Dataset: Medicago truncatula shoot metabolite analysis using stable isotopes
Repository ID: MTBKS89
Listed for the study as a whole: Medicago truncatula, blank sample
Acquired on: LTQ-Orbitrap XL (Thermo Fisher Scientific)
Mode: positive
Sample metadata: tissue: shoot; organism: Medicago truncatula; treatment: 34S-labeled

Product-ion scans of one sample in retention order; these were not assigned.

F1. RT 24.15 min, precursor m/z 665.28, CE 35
peaks = [(615.32,78),(647.19,999)]

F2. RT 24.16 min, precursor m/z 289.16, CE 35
peaks = [(235.13,77),(253.07,999),(271.03,458)]

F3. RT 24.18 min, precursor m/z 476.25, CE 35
peaks = [(175.16,999),(193.09,643),(401.41,20),(413.10,83),(414.21,28),(415.20,44),(431.25,35),(432.19,57),(433.77,36),(439.11,20),(440.43,26),(447.95,23),(450.83,23),(457.47,81),(458.32,148),(459.68,49),(466.56,32),(467.23,48)]

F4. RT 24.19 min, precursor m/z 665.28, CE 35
peaks = [(615.26,91),(647.20,999)]

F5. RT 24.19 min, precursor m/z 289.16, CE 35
peaks = [(235.19,74),(253.09,999),(271.01,471)]

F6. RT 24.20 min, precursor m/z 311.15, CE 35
peaks = [(231.24,35),(237.11,22),(249.28,999),(251.27,248),(275.14,35),(290.79,31),(293.20,561),(299.32,46),(301.98,27)]

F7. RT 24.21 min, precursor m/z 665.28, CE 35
peaks = [(510.40,22),(511.43,37),(538.70,22),(557.32,47),(606.03,24),(616.37,157),(622.30,52),(630.07,45),(633.45,26),(634.23,140),(647.71,326),(648.34,999),(649.87,23)]

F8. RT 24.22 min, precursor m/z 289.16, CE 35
peaks = [(235.12,70),(253.15,999),(271.02,451)]

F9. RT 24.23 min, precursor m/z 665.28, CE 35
peaks = [(508.24,22),(509.32,32),(510.38,25),(538.38,22),(556.26,27),(615.24,98),(629.24,25),(632.36,46),(633.30,68),(646.62,122),(647.26,999)]

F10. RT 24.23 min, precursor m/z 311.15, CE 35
peaks = [(231.25,43),(249.21,999),(251.19,224),(253.26,31),(259.28,27),(275.36,37),(283.21,21),(290.68,25),(293.18,536),(299.66,24),(302.30,24)]

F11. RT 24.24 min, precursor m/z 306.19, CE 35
peaks = [(144.01,77),(271.11,21),(289.03,999)]

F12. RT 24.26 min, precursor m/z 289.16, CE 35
peaks = [(235.13,59),(253.11,999),(271.03,471)]

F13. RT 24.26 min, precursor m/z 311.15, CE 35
peaks = [(231.18,34),(237.21,20),(249.19,999),(251.20,244),(253.08,51),(259.18,38),(265.23,28),(275.24,45),(283.33,25),(290.81,24),(293.23,735),(299.31,23),(302.20,33)]

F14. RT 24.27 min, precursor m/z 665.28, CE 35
peaks = [(301.20,42),(319.28,55),(337.13,59),(458.17,26),(481.94,20),(508.25,42),(509.42,26),(510.31,37),(542.14,38),(615.16,157),(621.47,31),(629.10,153),(632.43,38),(633.22,184),(646.63,188),(647.25,999)]

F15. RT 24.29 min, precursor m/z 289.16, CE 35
peaks = [(171.10,30),(235.12,70),(253.07,999),(270.50,180),(271.16,417),(272.24,21)]

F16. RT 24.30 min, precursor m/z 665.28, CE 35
peaks = [(301.20,91),(319.23,135),(337.13,125),(508.36,33),(512.15,35),(514.11,20),(541.93,40),(615.19,146),(621.47,22),(629.19,277),(633.15,257),(647.16,999)]

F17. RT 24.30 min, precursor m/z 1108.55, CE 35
peaks = [(427.73,328),(583.88,213),(623.51,238),(861.52,183),(869.30,162),(945.70,191),(946.39,314),(979.42,240),(1005.35,658),(1012.51,175),(1028.17,181),(1035.77,241),(1055.47,365),(1060.24,174),(1064.25,503),(1065.21,241),(1079.80,435),(1093.60,999)]

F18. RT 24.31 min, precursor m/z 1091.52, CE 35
peaks = [(495.37,368),(619.51,535),(711.03,284),(800.38,721),(813.68,721),(827.52,882),(828.65,440),(876.06,293),(891.10,335),(918.69,277),(927.48,645),(929.31,999),(968.99,927),(1002.03,481),(1005.45,410),(1042.80,574),(1047.34,597),(1073.43,958)]

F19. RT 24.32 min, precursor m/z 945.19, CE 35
peaks = [(271.26,127),(323.14,82),(447.20,103),(499.34,25),(719.22,37),(769.15,999),(863.57,21),(901.44,25),(908.17,28),(912.51,48),(926.21,65),(927.36,24),(928.15,25)]

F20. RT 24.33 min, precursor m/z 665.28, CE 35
peaks = [(259.21,23),(301.16,84),(319.22,112),(337.11,144),(542.19,25),(615.17,128),(628.52,46),(629.13,393),(632.67,36),(633.33,79),(634.25,22),(647.19,999),(648.21,49)]

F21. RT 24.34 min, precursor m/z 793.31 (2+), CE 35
peaks = [(279.08,28),(318.31,29),(444.31,32),(468.26,97),(525.25,111),(534.27,996),(543.31,131),(703.31,92),(727.34,32),(749.46,50),(761.35,33),(775.12,26),(997.31,36),(1043.31,999),(1175.30,604),(1279.42,62),(1321.47,42),(1453.30,39)]

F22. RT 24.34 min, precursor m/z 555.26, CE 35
peaks = [(250.97,57),(307.16,115),(354.26,56),(393.30,131),(481.11,57),(491.42,62),(495.28,71),(498.96,157),(503.72,56),(505.28,62),(509.23,138),(511.30,200),(518.86,114),(523.22,268),(533.43,71),(537.31,999),(538.57,58),(546.21,59)]

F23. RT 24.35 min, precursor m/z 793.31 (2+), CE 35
peaks = [(263.17,35),(318.22,42),(468.29,111),(525.27,130),(534.33,999),(543.28,132),(543.89,36),(550.36,42),(640.25,43),(703.15,45),(997.31,34),(1043.35,882),(1044.50,157),(1175.39,445),(1176.47,117),(1279.35,41),(1321.45,47),(1453.53,45)]

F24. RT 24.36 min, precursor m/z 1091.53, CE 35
peaks = [(496.31,140),(665.48,114),(684.71,139),(705.07,133),(719.56,256),(746.14,128),(782.70,128),(813.46,116),(827.53,175),(843.68,101),(878.56,138),(890.40,175),(943.49,160),(959.13,156),(1047.57,273),(1055.37,99),(1070.90,860),(1073.28,999)]

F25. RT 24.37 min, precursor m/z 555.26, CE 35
peaks = [(251.14,199),(290.37,136),(308.42,161),(352.84,211),(409.05,148),(496.40,65),(498.04,158),(498.91,999),(506.21,88),(509.14,62),(511.32,108),(514.19,69),(523.38,86),(524.29,227),(535.29,78),(536.34,119),(537.44,301),(538.28,225)]

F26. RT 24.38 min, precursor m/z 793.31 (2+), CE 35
peaks = [(279.00,43),(318.19,36),(393.26,42),(444.22,42),(468.31,96),(525.24,105),(534.24,928),(543.40,128),(550.26,39),(703.32,83),(727.32,30),(775.38,41),(997.27,41),(1043.33,999),(1175.36,581),(1279.29,41),(1321.62,49),(1453.37,42)]

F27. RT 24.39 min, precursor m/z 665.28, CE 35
peaks = [(259.15,30),(301.25,139),(319.25,187),(337.24,192),(458.39,27),(508.25,30),(512.25,25),(542.26,29),(615.23,177),(628.53,76),(629.18,369),(633.33,180),(646.55,119),(647.21,999)]

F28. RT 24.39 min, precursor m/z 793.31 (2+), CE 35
peaks = [(279.06,33),(318.41,41),(393.28,41),(444.19,37),(468.40,87),(525.25,94),(534.35,999),(543.38,157),(550.19,73),(640.22,50),(703.27,65),(727.25,40),(775.35,35),(1043.32,950),(1044.41,206),(1175.38,492),(1176.45,137),(1279.34,52)]

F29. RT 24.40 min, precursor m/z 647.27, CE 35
peaks = [(285.29,31),(303.25,52),(571.42,21),(615.23,462),(629.32,999)]

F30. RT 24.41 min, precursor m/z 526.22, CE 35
peaks = [(494.17,999),(495.21,283)]

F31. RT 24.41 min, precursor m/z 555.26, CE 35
peaks = [(307.14,431),(393.28,103),(397.49,103),(398.42,98),(416.23,164),(451.19,112),(469.40,90),(479.53,87),(493.36,246),(495.16,282),(498.54,157),(511.29,999),(518.88,107),(523.10,440),(527.21,86),(536.74,109),(537.38,825),(538.30,86)]

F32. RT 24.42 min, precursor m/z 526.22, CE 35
peaks = [(494.21,999),(495.19,364)]

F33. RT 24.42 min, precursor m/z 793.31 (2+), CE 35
peaks = [(381.25,29),(393.16,25),(444.08,41),(468.33,28),(525.15,97),(534.26,826),(543.34,104),(550.28,78),(640.25,62),(703.27,34),(749.34,46),(761.35,59),(774.59,27),(775.39,44),(1043.32,999),(1175.30,502),(1279.27,52),(1321.17,25)]

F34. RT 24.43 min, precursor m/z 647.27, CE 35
peaks = [(285.30,23),(301.22,21),(303.22,53),(571.30,26),(603.39,21),(615.26,470),(629.32,999)]

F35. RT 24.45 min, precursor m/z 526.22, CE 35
peaks = [(494.26,999),(495.22,276)]

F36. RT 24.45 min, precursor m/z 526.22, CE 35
peaks = [(494.23,999),(495.20,407)]

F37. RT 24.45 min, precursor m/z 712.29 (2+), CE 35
peaks = [(279.06,27),(312.24,85),(363.18,33),(387.32,134),(396.37,21),(423.09,38),(453.20,999),(462.30,274),(550.41,32),(646.33,35),(689.15,41),(833.18,46),(835.50,149),(863.43,32),(881.39,653),(977.43,44),(1013.39,430),(1291.31,91)]

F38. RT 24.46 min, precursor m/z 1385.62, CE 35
peaks = [(1095.32,999)]

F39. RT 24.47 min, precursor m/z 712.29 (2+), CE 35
peaks = [(312.13,90),(363.20,52),(387.16,109),(423.00,53),(453.20,999),(453.81,209),(462.26,227),(462.87,44),(550.38,41),(646.41,44),(833.19,43),(835.54,108),(881.38,498),(882.49,175),(977.50,50),(1013.39,386),(1014.42,116),(1291.25,77)]

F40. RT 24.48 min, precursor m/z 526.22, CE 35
peaks = [(494.17,999),(495.19,251)]

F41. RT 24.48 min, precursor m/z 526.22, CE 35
peaks = [(494.27,999),(495.25,151)]

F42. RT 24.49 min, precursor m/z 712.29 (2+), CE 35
peaks = [(312.22,82),(363.19,43),(387.17,142),(422.96,54),(453.23,999),(462.35,204),(550.33,29),(646.28,31),(689.27,32),(819.49,27),(833.19,38),(835.32,99),(863.40,34),(881.44,513),(967.51,26),(977.47,43),(1013.41,378),(1291.37,68)]

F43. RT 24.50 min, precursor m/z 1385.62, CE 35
peaks = [(801.28,999),(832.59,452),(942.19,638),(1205.27,410),(1350.07,783)]

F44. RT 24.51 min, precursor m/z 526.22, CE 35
peaks = [(494.21,999),(495.30,256)]

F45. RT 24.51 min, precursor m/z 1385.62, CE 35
peaks = [(1011.65,999)]

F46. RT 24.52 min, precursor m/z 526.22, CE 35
peaks = [(494.21,999),(495.22,451)]

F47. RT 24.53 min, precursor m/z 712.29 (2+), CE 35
peaks = [(278.95,22),(312.17,74),(363.19,33),(387.24,133),(396.31,25),(423.15,32),(453.23,999),(462.28,191),(550.26,43),(646.20,30),(689.28,31),(833.16,30),(835.46,80),(863.53,27),(881.41,481),(977.38,38),(1013.39,312),(1291.32,71)]

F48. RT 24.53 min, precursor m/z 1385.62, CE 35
peaks = [(977.28,999),(1072.86,175),(1221.62,581),(1350.61,593)]

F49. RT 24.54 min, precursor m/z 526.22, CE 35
peaks = [(494.23,999),(495.26,242)]

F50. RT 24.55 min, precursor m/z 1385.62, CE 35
peaks = [(863.68,452),(1223.57,999)]

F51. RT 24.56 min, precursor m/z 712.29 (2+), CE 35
peaks = [(312.16,84),(363.12,33),(387.24,192),(396.18,26),(422.98,31),(453.20,999),(462.35,181),(550.39,38),(555.23,30),(689.24,25),(694.38,28),(833.24,32),(835.37,87),(863.45,30),(881.54,463),(977.38,44),(1013.39,305),(1291.29,44)]

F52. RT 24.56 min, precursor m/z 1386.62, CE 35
peaks = [(821.32,916),(1060.25,999)]

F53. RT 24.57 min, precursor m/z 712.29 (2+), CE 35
peaks = [(312.15,50),(363.22,29),(387.26,144),(422.91,24),(453.32,999),(462.28,174),(550.55,36),(646.38,26),(694.26,27),(833.16,22),(835.35,47),(881.43,341),(882.45,94),(977.42,33),(1013.48,219),(1014.59,72),(1291.40,41)]

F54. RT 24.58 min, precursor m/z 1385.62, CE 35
peaks = [(455.42,420),(501.09,675),(601.30,574),(604.98,571),(612.35,434),(646.99,653),(665.24,758),(716.42,520),(734.97,930),(908.32,459),(924.54,737),(975.38,828),(1030.78,466),(1244.58,440),(1252.89,999),(1262.67,546),(1316.69,659),(1335.07,718)]

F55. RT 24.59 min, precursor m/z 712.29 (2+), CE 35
peaks = [(312.16,87),(363.16,33),(387.28,160),(396.25,20),(423.01,30),(453.22,999),(462.18,177),(550.37,41),(555.25,39),(689.30,36),(694.38,32),(833.11,31),(835.48,76),(863.37,27),(881.39,449),(977.40,31),(1013.44,297),(1291.47,47)]

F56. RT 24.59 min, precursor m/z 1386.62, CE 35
peaks = [(1064.41,856),(1300.61,999),(1368.54,454)]

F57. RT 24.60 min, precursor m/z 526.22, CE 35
peaks = [(494.17,999)]

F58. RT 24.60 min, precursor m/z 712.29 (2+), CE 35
peaks = [(312.18,74),(387.26,135),(423.14,26),(453.31,999),(462.34,207),(550.39,42),(555.28,67),(646.31,31),(689.31,26),(694.37,31),(833.22,25),(835.39,56),(881.43,360),(882.52,77),(977.31,29),(1013.35,241),(1014.45,73),(1291.34,43)]

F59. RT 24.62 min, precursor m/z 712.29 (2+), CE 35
peaks = [(312.25,62),(387.33,130),(423.03,31),(453.39,999),(462.18,149),(462.83,41),(550.26,29),(555.16,169),(646.43,35),(681.33,29),(693.02,51),(694.23,26),(835.40,59),(881.40,340),(882.36,102),(1013.37,205),(1014.47,80),(1291.36,32)]

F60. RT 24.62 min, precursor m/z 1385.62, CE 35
peaks = [(588.59,304),(931.95,796),(1367.74,999)]

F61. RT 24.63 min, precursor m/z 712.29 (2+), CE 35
peaks = [(312.29,73),(363.11,30),(387.27,146),(423.08,37),(453.32,999),(462.31,194),(550.46,37),(555.24,245),(689.40,41),(694.31,57),(833.30,29),(835.48,65),(881.44,393),(882.51,88),(977.40,32),(1013.35,214),(1014.40,79),(1291.53,27)]

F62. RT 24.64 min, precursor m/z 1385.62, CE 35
peaks = [(929.64,789),(1003.99,201),(1031.95,212),(1192.73,428),(1292.35,686),(1339.98,664),(1342.52,401),(1354.70,999)]

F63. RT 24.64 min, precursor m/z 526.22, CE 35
peaks = [(353.27,25),(494.21,999),(498.22,26)]

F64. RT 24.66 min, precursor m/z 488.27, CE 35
peaks = [(156.10,195),(176.94,543),(191.12,230),(208.12,275),(259.02,274),(294.00,384),(295.10,364),(311.01,231),(321.66,173),(325.25,190),(339.95,999),(400.08,605),(415.18,195),(443.31,291),(445.36,469),(469.25,548),(470.34,266),(471.16,374)]

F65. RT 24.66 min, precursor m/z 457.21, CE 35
peaks = [(149.14,36),(151.22,46),(165.14,86),(191.23,80),(209.16,999),(413.16,60),(421.12,48),(439.08,135)]

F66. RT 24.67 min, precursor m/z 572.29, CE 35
peaks = [(353.19,103),(408.88,288),(431.40,39),(475.02,49),(480.87,215),(491.54,40),(497.33,72),(498.62,339),(499.27,291),(506.36,65),(513.61,43),(527.44,64),(528.46,66),(535.92,57),(539.98,138),(553.97,470),(554.91,999),(563.36,117)]

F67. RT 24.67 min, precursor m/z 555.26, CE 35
peaks = [(307.32,91),(348.38,81),(353.03,90),(370.28,71),(398.11,88),(416.28,95),(423.39,74),(451.34,65),(479.38,72),(491.27,114),(493.09,62),(495.28,59),(499.06,52),(505.27,71),(509.12,97),(511.16,170),(523.24,999),(537.21,435)]

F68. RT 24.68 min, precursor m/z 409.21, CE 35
peaks = [(206.20,41),(231.04,45),(238.08,490),(247.15,48),(269.30,37),(317.08,64),(323.16,46),(335.11,352),(347.25,53),(351.37,49),(352.42,73),(353.04,999),(365.18,66),(373.34,42),(377.17,456),(390.74,179),(391.39,492),(392.54,46)]

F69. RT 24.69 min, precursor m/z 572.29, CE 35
peaks = [(353.16,55),(394.95,22),(408.32,34),(408.96,290),(480.98,108),(498.83,796),(536.84,40),(554.12,230),(554.85,999)]

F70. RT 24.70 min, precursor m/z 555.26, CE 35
peaks = [(316.23,67),(348.15,146),(370.24,55),(393.38,66),(409.02,59),(415.11,44),(423.21,61),(451.33,37),(479.13,88),(491.23,85),(493.44,70),(499.00,115),(501.25,60),(505.26,82),(509.14,52),(511.23,206),(523.20,999),(537.18,377)]

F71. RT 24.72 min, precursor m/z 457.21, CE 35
peaks = [(149.18,40),(151.20,42),(165.16,103),(191.22,42),(209.17,999),(421.26,27),(439.16,31)]

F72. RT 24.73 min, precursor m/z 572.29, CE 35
peaks = [(335.14,23),(353.18,53),(408.29,41),(408.97,227),(481.08,83),(498.86,654),(537.01,28),(553.57,36),(554.77,999)]

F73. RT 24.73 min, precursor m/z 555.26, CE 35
peaks = [(307.24,65),(335.01,72),(348.14,164),(353.00,104),(370.27,89),(393.40,94),(408.99,67),(473.41,71),(479.41,87),(491.22,131),(495.15,88),(498.89,235),(505.28,148),(511.38,116),(519.24,90),(523.22,999),(536.57,98),(537.26,507)]

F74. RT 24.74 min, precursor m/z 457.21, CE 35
peaks = [(149.20,38),(151.11,48),(165.09,97),(191.15,47),(209.14,999),(421.24,29),(439.12,32)]
